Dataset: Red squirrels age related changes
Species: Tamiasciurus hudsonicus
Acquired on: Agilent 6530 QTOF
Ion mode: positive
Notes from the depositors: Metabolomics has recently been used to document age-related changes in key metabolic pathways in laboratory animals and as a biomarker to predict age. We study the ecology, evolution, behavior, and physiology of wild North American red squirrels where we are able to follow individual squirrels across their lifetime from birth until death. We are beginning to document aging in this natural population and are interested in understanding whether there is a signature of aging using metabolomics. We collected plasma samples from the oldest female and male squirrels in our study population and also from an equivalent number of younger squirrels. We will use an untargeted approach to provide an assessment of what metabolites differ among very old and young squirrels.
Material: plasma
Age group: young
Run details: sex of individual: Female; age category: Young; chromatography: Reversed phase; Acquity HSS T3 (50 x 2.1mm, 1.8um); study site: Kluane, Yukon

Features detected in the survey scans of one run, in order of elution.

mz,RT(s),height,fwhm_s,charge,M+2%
143.960,30,1.1e4,3,-,-
141.000,30,5.7e3,3,-,-
99.972,30,4.7e3,3,-,-
112.007,31,1.6e4,3,1,-
184.986,31,1.1e4,3,-,-
186.981,31,5.1e3,3,-,-
145.955,31,4.5e3,3,-,-
133.097,31,1.4e4,2,-,-
130.087,31,9.4e3,3,-,-
146.165,31,7.2e3,4,-,-
116.071,31,5.7e3,3,-,-
115.087,31,3.5e3,2,-,-
249.145,31,2.8e3,2,-,-
203.223,32,3.2e3,3,-,-
64.016,32,3.2e3,3,-,-
169.094,32,6.1e3,4,-,-
272.943,32,5.6e3,2,-,-
408.920,32,4.0e3,2,-,-
177.060,32,4.0e3,4,-,-
155.079,32,2.8e3,3,-,-
156.077,32,2.3e3,3,-,-
531.012,33,4.6e3,3,-,-
313.035,33,3.9e3,3,-,-
463.027,33,2.9e3,2,-,-
608.876,33,2.9e3,2,-,-
259.063,33,2.7e3,3,-,-
804.844,33,1.5e4,2,-,-
736.856,33,1.4e4,2,-,-
940.818,33,1.2e4,2,-,-
872.831,33,1.1e4,2,-,-
668.869,33,8.5e3,2,-,-
718.842,33,7.6e3,3,-,-
106.950,33,7.1e3,3,-,-
327.052,33,7.1e3,3,-,-
310.912,33,5.6e3,3,-,-
907.324,33,4.8e3,2,-,-
805.343,33,4.6e3,2,-,-
771.350,33,4.1e3,2,-,-
737.359,33,3.8e3,2,-,-
600.882,33,2.9e3,2,-,-
703.362,33,2.7e3,2,-,-
378.900,34,1.3e4,3,-,-
514.875,34,9.2e3,2,-,-
174.938,34,8.3e3,3,-,-
582.863,34,8.2e3,2,-,-
258.899,34,2.6e3,3,-,-
830.802,34,5.8e3,2,-,-
898.794,34,3.9e3,2,-,-
342.868,35,9.5e3,2,-,-
412.854,35,9.1e3,2,-,-
344.865,35,7.1e3,2,-,-
538.799,35,6.9e3,2,-,-
234.893,35,6.9e3,3,-,-
284.910,35,6.4e3,3,-,-
468.812,35,6.2e3,2,-,-
470.812,35,5.5e3,2,-,-
400.827,35,9.3e3,3,-,-
402.824,35,8.6e3,3,-,-
200.041,35,6.3e3,2,-,-
148.935,35,6.1e3,3,-,-
460.783,35,5.0e3,2,-,-
528.770,35,4.7e3,3,-,-
586.730,35,4.5e3,2,-,-
276.877,35,4.2e3,3,-,-
189.159,35,3.5e3,3,-,-
588.727,35,2.8e3,2,-,-
255.977,35,2.7e3,2,-,-
392.795,36,8.6e3,2,-,-
197.100,36,7.4e3,2,-,-
390.798,36,6.6e3,2,-,-
382.765,36,6.0e3,3,-,-
450.756,36,5.8e3,2,-,-
332.839,36,4.9e3,2,-,-
394.792,36,4.6e3,2,-,-
518.743,36,4.4e3,2,-,-
576.701,36,4.1e3,2,-,-
458.785,36,3.9e3,2,-,-
578.696,36,3.5e3,2,-,-
644.687,36,3.3e3,2,-,-
520.739,36,3.1e3,2,-,-
634.661,36,3.0e3,2,-,-
636.657,36,2.8e3,2,-,-
96.921,36,1.1e4,3,-,-
264.852,36,9.8e3,3,-,-
266.849,36,9.3e3,2,-,-
322.811,36,4.8e3,3,-,-
224.864,36,4.7e3,3,-,-
508.713,36,4.3e3,2,-,-
452.752,36,3.8e3,2,-,-
448.755,36,3.7e3,2,-,-
120.002,36,3.5e3,3,-,-
566.672,36,3.4e3,2,-,-
138.906,37,1.2e4,2,-,-
140.902,37,7.6e3,3,-,-
98.918,37,4.4e3,3,-,-
780.442,37,3.5e3,2,-,-
846.586,37,3.4e3,3,-,-
786.624,37,2.4e3,3,-,-
716.657,37,2.3e3,3,-,-
322.953,38,2.4e3,4,-,-
612.750,38,2.4e3,2,-,-
59.058,38,9.6e3,3,-,-
58.050,38,5.1e3,3,-,-
83.004,38,3.0e3,2,-,-
223.071,39,1.5e4,2,1,-
114.047,39,8.3e3,3,-,-
241.082,39,7.1e3,4,-,-
145.029,39,6.5e3,3,-,-
175.037,39,5.7e3,3,-,-
129.045,39,8.8e3,3,-,-
325.093,39,4.1e3,3,-,-
97.010,39,2.3e3,3,-,-
176.020,40,4.6e3,2,-,-
320.208,40,3.7e3,2,-,-
163.041,40,3.0e3,3,-,-
134.062,40,1.4e4,2,-,-
164.071,40,9.9e3,2,-,-
69.017,40,2.6e3,3,-,-
823.131,41,2.3e3,2,-,-
283.160,42,7.9e3,3,1,-
82.944,42,3.9e3,6,-,-
219.029,42,6.5e3,6,-,-
104.106,42,3.5e3,3,-,-
151.142,43,9.5e3,4,-,-
128.105,43,6.7e3,5,-,-
191.035,43,5.5e3,6,-,-
132.986,43,1.4e4,4,-,-
190.992,43,1.4e4,3,-,-
65.005,43,1.0e4,4,-,-
76.075,43,9.6e3,6,-,-
73.028,43,8.7e3,4,-,-
55.017,43,2.9e3,4,-,-
273.117,43,2.3e3,4,-,-
361.052,44,5.4e3,4,-,-
290.133,44,5.2e3,5,-,-
139.026,44,5.2e3,3,-,-
238.952,44,4.1e3,5,-,-
279.190,44,3.8e3,4,-,-
178.120,44,3.3e3,4,-,-
231.143,44,2.9e3,3,-,-
317.010,44,2.7e3,4,-,-
318.971,44,2.5e3,5,-,-
249.156,44,1.3e4,6,1,-
235.165,44,9.2e3,5,-,-
361.057,44,5.0e3,6,-,-
105.037,44,2.5e3,4,-,-
236.997,45,8.0e3,4,-,-
156.074,47,3.1e3,6,-,-
148.980,47,3.3e3,9,-,-
171.026,48,4.3e3,5,-,-
125.987,49,3.0e3,6,-,-
286.121,51,1.1e4,4,1,9
219.024,51,3.8e3,6,-,-
170.076,51,3.8e3,5,-,-
244.092,51,3.7e3,4,-,-
146.042,51,2.7e3,5,-,-
217.069,52,6.6e3,8,-,-
162.056,52,4.2e3,4,-,-
308.103,52,3.8e3,5,-,-
170.037,52,3.4e3,4,-,-
113.030,52,4.8e3,4,-,-
63.045,52,3.7e3,11,-,-
143.118,53,2.4e3,6,-,-
177.025,53,2.3e3,6,-,-
155.042,53,1.5e4,6,-,-
55.055,53,1.3e4,6,-,-
166.084,53,1.0e4,5,-,-
219.097,54,8.5e3,5,1,-
115.050,54,8.1e3,7,-,-
174.044,54,3.8e3,6,-,-
283.163,54,3.3e3,5,-,-
289.212,54,1.2e4,5,1,-
128.069,54,2.9e3,17,-,-
84.045,55,9.8e3,5,-,-
190.996,55,4.7e3,6,-,-
189.124,56,5.6e3,6,-,-
76.040,56,2.3e3,5,-,-
74.024,56,6.5e3,5,-,-
267.061,56,5.5e3,6,-,-
126.053,56,2.4e3,6,-,-
245.077,57,4.0e3,7,-,-
156.070,57,2.8e3,6,-,-
204.063,58,1.6e4,7,-,-
112.051,58,4.2e3,3,-,-
144.065,58,3.0e3,5,-,-
266.119,58,5.5e3,5,-,-
176.099,58,2.6e3,11,-,-
166.061,59,7.3e3,16,-,-
56.051,59,4.2e3,6,-,-
219.021,59,3.0e3,12,-,-
233.983,59,8.4e3,14,-,-
172.042,59,7.1e3,16,-,-
161.015,59,7.0e3,5,-,-
102.055,59,3.2e3,20,-,-
190.073,59,2.4e3,4,-,-
175.001,60,1.4e4,24,-,-
205.032,60,1.1e4,12,-,-
286.093,60,6.8e3,4,1,14
91.040,60,6.7e3,11,-,-
305.208,60,6.0e3,5,1,-
110.014,60,5.0e3,14,-,-
105.053,60,2.9e3,5,-,-
212.055,60,2.4e3,5,-,-
231.098,60,3.9e3,5,1,-
120.064,60,2.3e3,6,-,-
73.030,61,1.0e4,6,-,-
170.037,61,5.3e3,8,-,-
55.019,61,4.5e3,6,-,-
65.007,61,1.2e4,6,-,-
157.048,61,5.8e3,11,-,-
233.012,61,4.8e3,3,-,-
168.098,61,4.7e3,8,-,-
185.986,61,3.0e3,16,-,-
120.068,61,2.8e3,7,-,-
164.092,62,2.9e3,7,-,-
273.076,62,6.4e3,5,-,-
58.066,62,2.4e3,6,-,-
116.106,63,4.3e3,8,-,-
143.068,63,2.5e3,10,-,-
215.017,63,1.2e4,5,-,-
128.107,63,7.6e3,10,-,-
145.031,65,1.2e4,11,-,-
273.083,66,7.4e3,5,-,-
156.069,66,3.2e3,6,-,-
147.069,67,6.2e3,4,-,-
125.022,67,4.9e3,5,-,-
217.066,68,3.3e3,9,-,-
404.175,68,3.2e3,6,1,-
143.033,68,4.9e3,12,-,-
182.985,68,2.4e3,8,-,-
140.068,69,9.2e3,20,-,-
172.041,70,8.0e3,7,-,-
266.185,71,2.9e3,10,1,-
427.109,71,1.2e4,8,1,-
213.985,71,2.4e3,5,-,-
101.024,72,8.0e3,6,-,-
148.097,72,7.6e3,16,-,-
139.050,72,5.7e3,10,-,-
225.088,72,2.4e3,12,-,-
141.014,72,3.7e3,13,-,-
141.065,73,3.0e3,8,-,-
119.088,73,2.5e3,19,-,-
152.033,73,1.2e4,6,-,-
84.045,73,6.7e3,6,-,-
204.121,73,3.6e3,9,-,-
147.072,74,4.7e3,4,-,-
107.070,74,4.1e3,7,-,-
290.135,75,1.6e4,5,-,-
192.071,75,3.5e3,7,-,-
233.112,76,4.7e3,8,1,-
157.041,76,3.1e3,2,-,-
276.091,77,8.7e3,5,-,-
158.003,77,3.1e3,23,-,-
154.047,77,9.2e3,9,-,-
88.039,78,1.3e4,9,-,-
229.154,78,1.3e4,25,1,-
204.125,78,5.1e3,6,-,-
158.117,78,3.0e3,8,-,-
197.991,78,2.9e3,4,-,-
205.063,79,2.5e3,5,-,-
119.048,80,4.6e3,7,-,-
212.052,80,2.3e3,9,-,-
147.044,80,6.4e3,3,-,-
307.045,81,1.3e4,26,1,-
123.044,81,1.0e4,6,1,-
147.075,81,6.5e3,13,-,-
450.162,81,6.4e3,6,1,-
167.071,81,5.0e3,3,-,-
472.144,81,3.5e3,5,-,-
213.980,81,3.4e3,7,-,-
248.149,81,3.4e3,5,-,-
188.127,81,3.0e3,17,-,-
575.127,81,5.4e3,27,1,-
189.055,81,3.3e3,12,-,-
84.960,81,2.4e3,15,-,-
233.012,82,3.3e3,4,-,-
182.984,82,2.9e3,17,-,-
145.048,82,2.7e3,25,-,-
245.078,83,6.7e3,5,-,-
172.977,83,3.4e3,26,-,-
185.042,83,2.3e3,5,-,-
113.034,83,1.6e4,5,-,-
267.059,83,7.7e3,5,1,-
298.082,84,4.0e3,9,-,-
276.100,85,8.0e3,8,1,-
124.029,86,2.9e3,10,-,-
351.097,87,2.9e3,10,-,-
263.023,87,2.5e3,10,-,-
127.037,88,9.3e3,10,1,-
241.154,88,3.3e3,20,-,-
200.001,88,2.7e3,12,-,-
144.101,88,7.3e3,11,-,-
247.050,88,3.2e3,10,-,-
149.019,89,2.8e3,9,-,-
314.125,90,4.8e3,5,1,-
189.007,90,2.8e3,12,-,-
69.070,90,6.9e3,11,1,-
432.237,92,3.7e3,7,1,-
408.149,93,6.0e3,22,-,-
176.072,93,4.9e3,8,-,-
129.063,101,2.9e3,7,-,-
185.041,102,3.0e3,5,-,-
164.074,102,2.9e3,12,-,-
129.066,102,2.3e3,4,-,-
215.088,103,4.3e3,6,-,-
105.529,103,3.8e3,6,-,-
194.117,103,3.0e3,50,-,-
150.052,103,2.8e3,5,2,-
215.028,103,2.7e3,6,-,-
175.048,104,1.3e4,12,1,-
130.072,104,6.1e3,7,-,-
222.083,104,3.4e3,5,-,-
231.000,104,2.9e3,6,-,-
186.112,108,8.2e3,9,1,-
113.060,108,2.8e3,9,-,-
160.077,108,5.2e3,6,-,-
439.180,109,1.1e4,4,1,-
445.184,109,1.0e4,15,1,6
177.103,109,5.0e3,8,-,-
191.091,109,6.0e3,7,-,-
221.092,109,5.3e3,10,-,-
145.085,109,4.9e3,8,-,-
203.079,109,3.5e3,5,-,-
293.244,109,2.8e3,11,1,-
57.034,109,2.3e3,5,-,-
268.104,110,6.0e3,10,-,-
267.096,110,2.3e3,8,-,-
135.102,110,4.0e3,10,-,-
154.063,111,5.8e3,9,-,-
443.129,111,5.5e3,5,1,-
294.154,112,3.7e3,10,-,-
552.181,113,4.6e3,5,1,8
168.064,113,3.6e3,14,-,-
294.157,113,2.9e3,4,-,-
353.042,113,2.6e3,8,-,-
211.087,115,3.4e3,10,-,-
171.063,117,9.4e3,7,-,-
326.088,117,4.6e3,4,-,-
184.059,117,2.6e3,14,-,-
201.107,119,2.4e3,6,-,-
203.057,120,3.5e3,9,-,-
146.080,120,2.3e3,13,-,-
212.092,122,3.6e3,13,-,-
230.137,123,4.0e3,8,-,-
203.054,123,3.5e3,31,-,-
174.112,124,6.9e3,9,-,-
251.089,126,2.7e3,8,-,-
97.969,127,3.1e3,48,-,-
227.055,127,2.3e3,5,-,-
139.037,128,6.6e3,9,-,-
225.111,128,3.2e3,7,-,-
99.045,128,2.6e3,10,-,-
225.109,128,3.4e3,4,-,-
142.965,131,2.9e3,47,-,-
144.065,133,1.4e4,6,-,-
166.050,133,3.9e3,6,-,-
94.065,134,4.1e3,8,-,-
231.076,134,2.4e3,12,-,-
136.074,135,3.6e3,9,-,-
158.154,135,7.1e3,9,1,-
289.089,135,5.9e3,14,1,-
116.029,136,2.4e3,35,-,-
101.060,138,8.4e3,9,-,-
141.053,138,5.2e3,7,-,-
322.123,139,9.9e3,6,1,9
153.063,139,3.0e3,3,-,-
151.096,139,4.7e3,10,-,-
367.150,140,3.0e3,8,-,-
166.067,140,2.4e3,4,-,-
212.001,141,2.9e3,13,-,-
161.019,141,2.8e3,13,-,-
245.149,142,3.9e3,14,-,-
199.092,142,2.9e3,9,-,-
110.009,142,2.5e3,45,-,-
244.059,143,2.6e3,6,-,-
172.977,144,8.0e3,48,1,-
201.109,144,5.5e3,8,1,-
125.986,144,1.5e4,44,-,-
182.985,144,5.2e3,47,-,-
247.129,145,1.0e4,6,1,-
126.974,145,2.8e3,47,-,-
84.960,145,5.2e3,44,-,-
279.100,146,2.6e3,5,-,-
158.003,146,4.6e3,46,-,-
98.097,147,3.1e3,5,-,-
179.094,150,5.1e3,3,-,-
209.013,150,1.4e4,8,-,-
125.954,150,1.4e4,8,-,-
374.098,150,4.7e3,5,-,-
132.068,151,5.7e3,8,-,-
84.930,151,4.6e3,8,-,-
121.019,151,1.0e4,3,-,-
247.094,153,1.3e4,5,1,4
118.054,153,6.5e3,7,-,-
210.017,153,3.7e3,7,-,-
121.149,154,2.5e3,7,-,-
103.023,154,6.5e3,7,1,-
320.172,154,2.7e3,5,-,-
204.008,154,2.3e3,5,-,-
148.045,155,2.5e3,6,-,-
